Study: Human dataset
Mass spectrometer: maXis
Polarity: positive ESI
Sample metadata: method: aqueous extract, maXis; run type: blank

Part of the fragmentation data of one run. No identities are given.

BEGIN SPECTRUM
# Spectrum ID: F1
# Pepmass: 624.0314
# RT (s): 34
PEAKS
• 477.9866 / 0.04
• 540.0040 / 0.11
• 622.0284 / 1.00
END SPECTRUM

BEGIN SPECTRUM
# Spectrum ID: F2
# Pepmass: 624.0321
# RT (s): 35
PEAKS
• 477.9875 / 0.06
• 540.0042 / 0.12
• 558.0137 / 0.05
• 622.0284 / 1.00
END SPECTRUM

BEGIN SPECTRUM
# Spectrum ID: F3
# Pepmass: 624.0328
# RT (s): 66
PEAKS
• 477.9874 / 0.05
• 540.0038 / 0.13
• 622.0288 / 1.00
END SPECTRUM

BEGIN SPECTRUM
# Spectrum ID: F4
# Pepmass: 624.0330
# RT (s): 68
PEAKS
• 477.9869 / 0.05
• 540.0035 / 0.14
• 622.0284 / 1.00
END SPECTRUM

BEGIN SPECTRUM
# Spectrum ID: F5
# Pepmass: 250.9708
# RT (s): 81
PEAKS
• 70.9078 / 0.08
• 82.0128 / 0.08
• 113.9596 / 0.07
• 114.9592 / 0.07
• 115.9582 / 1.00
• 129.9702 / 0.08
• 132.1001 / 0.10
• 132.9238 / 0.08
• 133.9685 / 0.09
• 137.9576 / 0.10
• 148.8971 / 0.11
• 149.0937 / 0.10
• 149.9687 / 0.07
• 157.9547 / 0.11
• 164.9534 / 0.07
• 167.9143 / 0.08
• 167.9359 / 0.09
• 170.9517 / 0.15
• 171.0310 / 0.09
• 179.0492 / 0.08
• 183.0075 / 0.08
• 190.9303 / 0.10
• 191.9066 / 0.09
• 194.9727 / 0.10
• 199.8716 / 0.07
• 206.8791 / 0.09
• 207.9870 / 0.08
• 208.9387 / 0.09
• 209.0865 / 0.09
• 216.1763 / 0.11
• 219.9659 / 0.08
• 226.9548 / 0.08
• 228.9145 / 0.09
• 230.9098 / 0.07
• 235.8536 / 0.10
• 248.8278 / 0.07
END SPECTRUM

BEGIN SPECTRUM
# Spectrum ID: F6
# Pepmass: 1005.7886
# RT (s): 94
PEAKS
• 110.0668 / 0.21
• 120.0795 / 0.16
• 129.1027 / 1.00
• 130.0519 / 0.17
• 157.1087 / 0.13
• 181.0953 / 0.17
• 186.1192 / 0.13
• 187.1497 / 0.15
• 189.1010 / 0.15
• 200.1375 / 0.29
• 213.1582 / 0.21
• 217.0799 / 0.21
• 240.1338 / 0.22
• 259.0848 / 0.16
• 277.1570 / 0.14
• 283.1358 / 0.14
• 298.1581 / 0.18
• 300.1277 / 0.13
• 316.0939 / 0.14
• 333.1305 / 0.23
• 357.1751 / 0.14
• 429.1776 / 0.14
• 458.2428 / 0.19
• 502.3091 / 0.13
• 542.2596 / 0.13
• 660.3668 / 0.15
• 748.7535 / 0.13
• 784.8819 / 0.13
• 821.4130 / 0.15
• 847.9576 / 0.16
• 851.0865 / 0.15
• 867.9346 / 0.13
• 877.9838 / 0.20
• 891.4646 / 0.13
• 949.3773 / 0.14
• 995.5156 / 0.13
END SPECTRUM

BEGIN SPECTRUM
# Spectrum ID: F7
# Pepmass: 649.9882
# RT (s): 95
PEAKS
• 102.0532 / 0.23
• 103.0535 / 0.11
• 120.0789 / 1.00
• 129.1007 / 0.87
• 130.0630 / 0.52
• 132.0801 / 0.31
• 136.0740 / 0.55
• 142.0644 / 0.13
• 159.0894 / 0.73
• 160.0956 / 0.12
• 170.0584 / 0.16
• 172.0736 / 0.12
• 173.0520 / 0.15
• 173.1284 / 0.12
• 175.0866 / 0.18
• 177.0672 / 0.16
• 185.1626 / 0.13
• 187.0854 / 0.25
• 193.0948 / 0.15
• 201.1208 / 0.17
• 216.0994 / 0.11
• 226.1153 / 0.15
• 231.1099 / 0.25
• 239.1487 / 0.14
• 241.1277 / 0.16
• 244.0891 / 0.16
• 245.0728 / 0.11
• 249.1220 / 0.17
• 258.1370 / 0.14
• 260.1377 / 0.12
• 262.1139 / 0.13
• 288.1331 / 0.14
• 383.1736 / 0.13
• 404.1179 / 0.12
• 568.3456 / 0.12
• 615.2825 / 0.13
END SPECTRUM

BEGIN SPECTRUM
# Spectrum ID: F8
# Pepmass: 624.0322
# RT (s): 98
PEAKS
• 477.9872 / 0.04
• 540.0046 / 0.13
• 622.0289 / 1.00
END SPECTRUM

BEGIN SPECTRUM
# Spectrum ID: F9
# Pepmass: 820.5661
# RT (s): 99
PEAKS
• 102.0533 / 0.17
• 110.0679 / 0.14
• 120.0791 / 0.67
• 121.0813 / 0.14
• 129.1009 / 1.00
• 130.0644 / 0.34
• 130.1059 / 0.22
• 136.0753 / 0.49
• 141.0984 / 0.16
• 145.0618 / 0.13
• 157.0964 / 0.13
• 159.0902 / 0.67
• 170.0611 / 0.15
• 173.1276 / 0.23
• 175.0881 / 0.15
• 181.0958 / 0.16
• 185.0919 / 0.15
• 185.1252 / 0.14
• 186.0889 / 0.14
• 187.1042 / 0.16
• 200.1399 / 0.13
• 201.1214 / 0.14
• 202.0805 / 0.14
• 213.1642 / 0.14
• 215.1348 / 0.13
• 230.1483 / 0.13
• 235.1069 / 0.19
• 244.0901 / 0.16
• 249.1239 / 0.17
• 249.1575 / 0.13
• 260.1385 / 0.17
• 272.1239 / 0.16
• 276.1702 / 0.23
• 288.1336 / 0.14
• 302.0949 / 0.20
• 326.1676 / 0.14
END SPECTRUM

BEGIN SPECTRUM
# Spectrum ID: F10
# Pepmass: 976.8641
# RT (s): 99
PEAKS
• 110.0696 / 0.23
• 120.0806 / 0.92
• 121.0823 / 0.25
• 129.1011 / 1.00
• 130.0625 / 0.18
• 136.0732 / 0.89
• 138.0544 / 0.24
• 159.0901 / 0.75
• 160.0871 / 0.21
• 169.0979 / 0.23
• 170.0583 / 0.18
• 185.0903 / 0.23
• 185.1621 / 0.21
• 186.1756 / 0.18
• 198.1199 / 0.27
• 199.1017 / 0.17
• 201.1192 / 0.30
• 202.0793 / 0.19
• 203.0862 / 0.20
• 217.0793 / 0.20
• 240.1356 / 0.22
• 261.0879 / 0.21
• 274.0903 / 0.26
• 275.2093 / 0.26
• 299.0978 / 0.21
• 326.1704 / 0.22
• 429.2008 / 0.20
• 457.1807 / 0.18
• 543.2711 / 0.19
• 644.3307 / 0.17
• 657.3040 / 0.20
• 690.3138 / 0.21
• 783.0854 / 0.19
• 797.3718 / 0.19
• 821.4098 / 0.21
• 942.5338 / 0.20
END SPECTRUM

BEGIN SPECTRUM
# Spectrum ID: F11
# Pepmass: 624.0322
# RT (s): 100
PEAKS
• 477.9884 / 0.05
• 540.0049 / 0.11
• 558.0150 / 0.04
• 622.0294 / 1.00
END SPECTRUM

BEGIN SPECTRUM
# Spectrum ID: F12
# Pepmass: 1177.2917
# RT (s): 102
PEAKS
• 110.0700 / 0.38
• 120.0798 / 0.69
• 129.1002 / 1.00
• 187.0712 / 0.26
• 216.0956 / 0.42
• 225.1244 / 0.22
• 228.1300 / 0.19
• 240.1307 / 0.20
• 259.1055 / 0.32
• 284.1241 / 0.20
• 344.1788 / 0.20
• 356.1430 / 0.22
• 373.1442 / 0.19
• 403.1624 / 0.20
• 414.2308 / 0.19
• 474.2027 / 0.19
• 549.2581 / 0.19
• 630.4182 / 0.27
• 698.7349 / 0.22
• 712.3287 / 0.20
• 716.4394 / 0.34
• 716.9421 / 0.44
• 717.4413 / 0.20
• 823.5066 / 0.43
• 824.0095 / 0.20
• 824.5029 / 0.24
• 889.5297 / 0.41
• 939.5496 / 0.28
• 940.0544 / 0.35
• 996.5836 / 0.20
• 997.0800 / 0.36
• 1038.5985 / 0.19
• 1047.0990 / 0.22
• 1047.5964 / 0.66
• 1048.1028 / 0.34
• 1104.1508 / 0.28
END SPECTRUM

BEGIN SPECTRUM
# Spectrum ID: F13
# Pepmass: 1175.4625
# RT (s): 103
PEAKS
• 102.0557 / 0.19
• 120.0801 / 0.81
• 129.1006 / 1.00
• 136.0747 / 0.39
• 138.0510 / 0.33
• 157.1315 / 0.21
• 168.0651 / 0.17
• 185.1299 / 0.28
• 186.1245 / 0.20
• 198.0842 / 0.27
• 215.1375 / 0.19
• 216.0975 / 0.39
• 228.1385 / 0.25
• 240.1340 / 0.23
• 242.1489 / 0.27
• 259.1083 / 0.26
• 276.1661 / 0.20
• 277.1188 / 0.18
• 286.1389 / 0.28
• 317.1489 / 0.24
• 328.1467 / 0.18
• 403.1626 / 0.19
• 630.4131 / 0.30
• 649.3424 / 0.22
• 649.5943 / 0.19
• 698.7493 / 0.19
• 712.3224 / 0.18
• 716.9448 / 0.19
• 823.5023 / 0.28
• 889.0230 / 0.34
• 889.5257 / 0.21
• 890.0284 / 0.23
• 939.5414 / 0.19
• 1038.6093 / 0.20
• 1047.6057 / 0.23
• 1048.5945 / 0.19
END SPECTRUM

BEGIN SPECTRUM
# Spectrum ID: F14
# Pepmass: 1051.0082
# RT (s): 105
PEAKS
• 120.0788 / 0.72
• 127.0372 / 0.23
• 129.1013 / 1.00
• 130.1048 / 0.27
• 132.0785 / 0.30
• 136.0749 / 0.90
• 137.0759 / 0.25
• 138.0537 / 0.26
• 143.1165 / 0.20
• 157.0978 / 0.20
• 159.0905 / 0.56
• 168.0634 / 0.29
• 169.1413 / 0.21
• 171.1111 / 0.20
• 181.0587 / 0.24
• 183.1080 / 0.19
• 185.0916 / 0.23
• 185.1626 / 0.28
• 187.0683 / 0.26
• 201.1189 / 0.33
• 212.1052 / 0.22
• 217.1342 / 0.34
• 240.0932 / 0.23
• 240.1288 / 0.29
• 244.0922 / 0.23
• 245.1266 / 0.22
• 265.1177 / 0.21
• 270.1105 / 0.20
• 285.1599 / 0.25
• 332.1266 / 0.21
• 367.1450 / 0.20
• 388.2253 / 0.20
• 445.2115 / 0.20
• 489.2248 / 0.22
• 617.3492 / 0.22
• 680.0532 / 0.23
END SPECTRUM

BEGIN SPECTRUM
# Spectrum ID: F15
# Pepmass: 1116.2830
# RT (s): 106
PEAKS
• 110.0715 / 0.42
• 120.0785 / 0.49
• 129.1006 / 1.00
• 136.0735 / 0.78
• 145.0590 / 0.38
• 159.0878 / 0.79
• 169.0981 / 0.33
• 171.0780 / 0.25
• 173.1241 / 0.21
• 183.1485 / 0.27
• 185.0933 / 0.27
• 201.1246 / 0.27
• 204.0856 / 0.37
• 213.0892 / 0.27
• 215.1013 / 0.37
• 215.1395 / 0.24
• 219.1492 / 0.28
• 226.1651 / 0.29
• 227.0964 / 0.34
• 230.1284 / 0.26
• 244.0924 / 0.21
• 267.1237 / 0.22
• 295.1380 / 0.21
• 329.1418 / 0.22
• 332.1632 / 0.23
• 339.1931 / 0.21
• 372.1756 / 0.26
• 444.2499 / 0.21
• 507.2443 / 0.26
• 558.2768 / 0.21
• 599.3149 / 0.24
• 622.3517 / 0.21
• 648.5309 / 0.22
• 673.3528 / 0.23
• 710.3776 / 0.21
• 887.4691 / 0.22
END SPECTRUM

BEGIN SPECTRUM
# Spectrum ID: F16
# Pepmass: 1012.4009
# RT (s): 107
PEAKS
• 110.0695 / 0.46
• 120.0797 / 0.99
• 129.1019 / 0.72
• 136.0754 / 1.00
• 138.0551 / 0.32
• 141.1027 / 0.21
• 157.0940 / 0.18
• 159.0912 / 0.54
• 171.1123 / 0.26
• 182.0998 / 0.19
• 183.1459 / 0.21
• 187.0689 / 0.25
• 198.0853 / 0.19
• 198.1201 / 0.18
• 201.1198 / 0.22
• 204.0851 / 0.38
• 207.1135 / 0.20
• 216.0997 / 0.26
• 226.1197 / 0.35
• 227.0985 / 0.26
• 244.0927 / 0.20
• 256.1307 / 0.21
• 258.1443 / 0.20
• 259.1072 / 0.39
• 269.1171 / 0.20
• 298.1776 / 0.27
• 313.1825 / 0.23
• 362.1490 / 0.18
• 373.1386 / 0.19
• 387.1819 / 0.20
• 698.3911 / 0.19
• 716.4490 / 0.21
• 823.5052 / 0.21
• 824.0140 / 0.29
• 908.4675 / 0.19
• 936.3968 / 0.19
END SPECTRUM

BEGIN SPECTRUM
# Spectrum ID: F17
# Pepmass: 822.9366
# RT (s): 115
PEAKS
• 102.0528 / 0.17
• 104.0497 / 0.20
• 120.0792 / 0.49
• 129.1001 / 1.00
• 130.0630 / 0.28
• 136.0722 / 0.49
• 153.0688 / 0.18
• 159.0915 / 0.53
• 170.0560 / 0.17
• 171.0715 / 0.18
• 174.1351 / 0.25
• 180.0753 / 0.20
• 185.1596 / 0.18
• 187.0847 / 0.22
• 188.0734 / 0.18
• 193.0942 / 0.23
• 201.1198 / 0.19
• 213.0851 / 0.20
• 213.1553 / 0.24
• 215.1405 / 0.19
• 216.0901 / 0.21
• 217.1271 / 0.20
• 226.1183 / 0.22
• 229.1122 / 0.23
• 234.1188 / 0.21
• 239.0545 / 0.18
• 240.1329 / 0.17
• 241.0780 / 0.23
• 256.0865 / 0.20
• 259.1049 / 0.22
• 262.1178 / 0.25
• 263.1081 / 0.17
• 356.1585 / 0.21
• 457.2204 / 0.19
• 484.1996 / 0.17
• 811.9492 / 0.19
END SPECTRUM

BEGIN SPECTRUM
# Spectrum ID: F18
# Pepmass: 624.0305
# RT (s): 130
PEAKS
• 393.9682 / 0.04
• 477.9868 / 0.06
• 540.0041 / 0.13
• 558.0143 / 0.05
• 622.0285 / 1.00
END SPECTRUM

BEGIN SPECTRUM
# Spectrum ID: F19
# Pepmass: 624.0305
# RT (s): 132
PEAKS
• 477.9865 / 0.06
• 540.0045 / 0.14
• 558.0148 / 0.05
• 622.0286 / 1.00
END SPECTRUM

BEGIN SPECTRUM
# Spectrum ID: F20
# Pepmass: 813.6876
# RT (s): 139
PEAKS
• 102.0547 / 0.13
• 105.0749 / 0.10
• 113.0685 / 0.11
• 126.0575 / 0.12
• 129.1012 / 0.19
• 136.0758 / 0.18
• 138.0119 / 0.12
• 159.0766 / 0.11
• 184.0733 / 1.00
• 184.1098 / 0.13
• 185.0753 / 0.24
• 212.0961 / 0.10
• 217.0940 / 0.12
• 228.1522 / 0.11
• 245.0927 / 0.11
• 271.2397 / 0.14
• 352.1815 / 0.11
• 380.2233 / 0.12
• 397.6956 / 0.12
• 399.1319 / 0.11
• 420.3802 / 0.10
• 423.7125 / 0.11
• 458.7383 / 0.11
• 464.6882 / 0.11
• 475.2417 / 0.11
• 513.2765 / 0.11
• 569.3773 / 0.11
• 577.2832 / 0.10
• 610.5320 / 0.13
• 629.5454 / 0.34
• 630.5573 / 0.15
• 675.6769 / 0.13
• 736.2978 / 0.12
• 749.8064 / 0.11
• 766.9845 / 0.10
• 809.3633 / 0.11
END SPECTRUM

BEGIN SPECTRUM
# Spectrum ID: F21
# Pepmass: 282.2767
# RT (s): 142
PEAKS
• 107.0863 / 0.26
• 108.9507 / 0.12
• 113.9613 / 0.24
• 115.9624 / 0.34
• 116.9736 / 0.21
• 117.9582 / 0.11
• 153.1232 / 0.16
• 174.9871 / 0.12
• 175.0183 / 0.12
• 187.0120 / 0.11
• 189.8791 / 0.16
• 190.8713 / 0.27
• 192.8725 / 1.00
• 200.8687 / 0.14
• 201.8704 / 0.11
• 202.8662 / 0.19
• 208.8837 / 0.29
• 210.8827 / 0.33
• 211.8981 / 0.14
• 213.8884 / 0.26
• 214.8837 / 0.11
• 215.8865 / 0.28
• 217.8691 / 0.12
• 218.8653 / 0.14
• 219.8659 / 0.16
• 220.1726 / 0.12
• 220.8682 / 0.13
• 228.8662 / 0.13
• 228.8884 / 0.16
• 229.8661 / 0.14
• 230.8684 / 0.31
• 231.8964 / 0.26
• 233.9026 / 0.33
• 238.8764 / 0.14
• 247.2439 / 0.13
• 261.8994 / 0.15
END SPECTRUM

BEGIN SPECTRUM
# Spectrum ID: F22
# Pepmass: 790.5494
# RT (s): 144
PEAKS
• 91.0495 / 0.08
• 95.0821 / 0.06
• 96.0849 / 0.07
• 99.0774 / 0.07
• 139.1101 / 0.08
• 144.0175 / 0.07
• 151.9459 / 0.08
• 157.9810 / 0.07
• 184.0693 / 1.00
• 185.0730 / 0.11
• 185.1692 / 0.09
• 214.1191 / 0.07
• 241.1289 / 0.07
• 265.2453 / 0.10
• 271.1089 / 0.07
• 285.2783 / 0.08
• 288.1393 / 0.09
• 307.2299 / 0.07
• 309.2681 / 0.08
• 339.2847 / 0.13
• 341.1448 / 0.07
• 352.2778 / 0.09
• 362.1703 / 0.06
• 441.2092 / 0.07
• 442.7931 / 0.07
• 483.7502 / 0.08
• 515.0870 / 0.07
• 515.2495 / 0.07
• 530.1237 / 0.07
• 603.5256 / 0.16
• 604.5275 / 0.12
• 605.5414 / 0.63
• 606.5442 / 0.23
• 607.5547 / 0.12
• 610.9670 / 0.07
• 622.0376 / 0.07
END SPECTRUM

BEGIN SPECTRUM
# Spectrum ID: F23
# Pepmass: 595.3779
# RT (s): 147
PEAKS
• 91.0617 / 0.04
• 148.0351 / 0.04
• 170.0889 / 0.03
• 171.0599 / 0.03
• 172.0962 / 0.03
• 175.0977 / 0.03
• 177.0734 / 0.03
• 214.0339 / 0.03
• 215.8847 / 0.03
• 219.0416 / 0.03
• 227.1289 / 0.04
• 230.9103 / 0.03
• 265.8966 / 0.03
• 283.2198 / 0.04
• 285.1399 / 0.03
• 313.2128 / 0.03
• 319.2220 / 0.04
• 326.9576 / 0.03
• 328.0115 / 0.03
• 329.9694 / 0.03
• 331.2235 / 0.04
• 340.3664 / 0.03
• 359.0503 / 0.03
• 360.2016 / 0.03
• 375.2117 / 0.03
• 449.2877 / 0.05
• 451.0127 / 0.03
• 455.0957 / 0.03
• 461.1633 / 0.03
• 472.9769 / 0.03
• 508.6201 / 0.03
• 509.2665 / 0.06
• 514.0096 / 0.03
• 523.2855 / 0.05
• 523.3627 / 0.03
• 595.3787 / 1.00
END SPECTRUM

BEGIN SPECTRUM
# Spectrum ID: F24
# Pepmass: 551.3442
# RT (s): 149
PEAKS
• 113.0347 / 0.09
• 116.0343 / 0.09
• 123.0977 / 0.07
• 131.0812 / 0.07
• 149.0188 / 0.08
• 169.9930 / 0.08
• 179.1425 / 0.10
• 184.0660 / 0.08
• 197.1103 / 0.08
• 198.9229 / 0.08
• 203.0231 / 0.07
• 218.9440 / 0.09
• 221.9633 / 0.10
• 235.0183 / 0.08
• 239.0974 / 0.07
• 248.9404 / 0.11
• 254.8145 / 0.10
• 264.2515 / 0.09
• 270.8683 / 0.11
• 273.1862 / 0.07
• 277.1232 / 0.08
• 277.2075 / 0.15
• 301.1322 / 0.12
• 304.8945 / 0.09
• 347.9505 / 0.08
• 375.1018 / 0.07
• 379.7050 / 0.07
• 416.2297 / 0.10
• 472.6630 / 0.07
• 479.0454 / 0.09
• 489.2364 / 0.08
• 493.6651 / 0.09
• 528.5652 / 0.09
• 529.4979 / 0.08
• 549.2189 / 0.07
• 551.3457 / 1.00
END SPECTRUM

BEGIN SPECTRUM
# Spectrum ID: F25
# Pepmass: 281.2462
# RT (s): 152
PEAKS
• 109.0989 / 0.05
• 115.9660 / 0.04
• 116.0788 / 0.04
• 119.0820 / 0.04
• 121.0271 / 0.17
• 123.1172 / 0.04
• 135.1150 / 0.05
• 139.1078 / 0.09
• 139.9942 / 0.05
• 149.0211 / 1.00
• 150.0241 / 0.16
• 151.0260 / 0.04
• 152.0330 / 0.05
• 152.9339 / 0.05
• 162.8084 / 0.04
• 163.1510 / 0.05
• 165.8740 / 0.05
• 170.9974 / 0.04
• 173.8583 / 0.05
• 179.0867 / 0.06
• 190.8785 / 0.04
• 191.1751 / 0.08
• 192.8723 / 0.04
• 192.9051 / 0.05
• 195.9290 / 0.05
• 200.8686 / 0.10
• 208.8080 / 0.05
• 208.8844 / 0.07
• 210.8824 / 0.05
• 215.8863 / 0.05
• 218.8856 / 0.04
• 227.9114 / 0.05
• 236.8747 / 0.09
• 267.1458 / 0.04
END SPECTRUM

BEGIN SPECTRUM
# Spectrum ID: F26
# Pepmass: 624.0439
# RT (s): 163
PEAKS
• 477.9962 / 0.07
• 540.0137 / 0.12
• 558.0244 / 0.05
• 622.0405 / 1.00
END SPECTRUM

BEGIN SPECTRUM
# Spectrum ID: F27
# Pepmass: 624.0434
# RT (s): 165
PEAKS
• 393.9751 / 0.04
• 477.9963 / 0.07
• 540.0150 / 0.13
• 558.0247 / 0.06
• 622.0400 / 1.00
END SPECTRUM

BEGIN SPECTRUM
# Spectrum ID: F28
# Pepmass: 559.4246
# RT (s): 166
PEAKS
• 123.0798 / 0.02
• 149.0238 / 0.03
• 190.0204 / 0.03
• 203.8890 / 0.03
• 216.0840 / 0.03
• 216.8942 / 0.03
• 225.0377 / 0.02
• 235.8949 / 0.03
• 245.0809 / 0.03
• 247.0485 / 0.02
• 256.1798 / 0.02
• 284.1086 / 0.02
• 290.8392 / 0.02
• 302.2101 / 0.03
• 312.0092 / 0.02
• 319.2880 / 0.02
• 321.2446 / 0.02
• 334.0209 / 0.03
• 334.9229 / 0.03
• 363.7630 / 0.02
• 378.9394 / 0.02
• 382.7995 / 0.02
• 409.0679 / 0.02
• 415.9030 / 0.02
• 416.9414 / 0.02
• 425.1400 / 0.02
• 447.7421 / 0.02
• 449.6538 / 0.03
• 468.6761 / 0.02
• 481.4138 / 0.03
• 484.6706 / 0.02
• 512.6861 / 0.02
• 540.1904 / 0.02
• 548.7947 / 0.02
• 556.9463 / 0.04
• 559.4248 / 1.00
END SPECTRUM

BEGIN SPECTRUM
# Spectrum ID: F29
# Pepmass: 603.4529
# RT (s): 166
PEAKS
• 127.1083 / 0.05
• 135.1219 / 0.05
• 151.0594 / 0.05
• 191.0247 / 0.05
• 215.9906 / 0.04
• 250.9663 / 0.04
• 255.1214 / 0.04
• 258.1498 / 0.05
• 262.9758 / 0.04
• 287.0952 / 0.04
• 301.1372 / 0.05
• 302.1583 / 0.04
• 306.9073 / 0.06
• 313.3098 / 0.04
• 330.8930 / 0.05
• 354.2304 / 0.04
• 363.3006 / 0.05
• 367.0499 / 0.04
• 376.1198 / 0.06
• 382.2785 / 0.04
• 427.2699 / 0.04
• 446.3341 / 0.04
• 460.1684 / 0.07
• 482.6838 / 0.05
• 483.1250 / 0.04
• 486.0262 / 0.05
• 512.6590 / 0.04
• 514.6136 / 0.04
• 525.6893 / 0.05
• 532.4747 / 0.05
• 538.4407 / 0.04
• 554.1725 / 0.04
• 557.4249 / 0.04
• 558.0211 / 0.04
• 563.9441 / 0.05
• 603.4533 / 1.00
END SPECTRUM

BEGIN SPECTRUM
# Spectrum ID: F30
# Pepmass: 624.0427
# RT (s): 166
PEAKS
• 477.9956 / 0.04
• 540.0145 / 0.12
• 558.0234 / 0.05
• 622.0395 / 1.00
END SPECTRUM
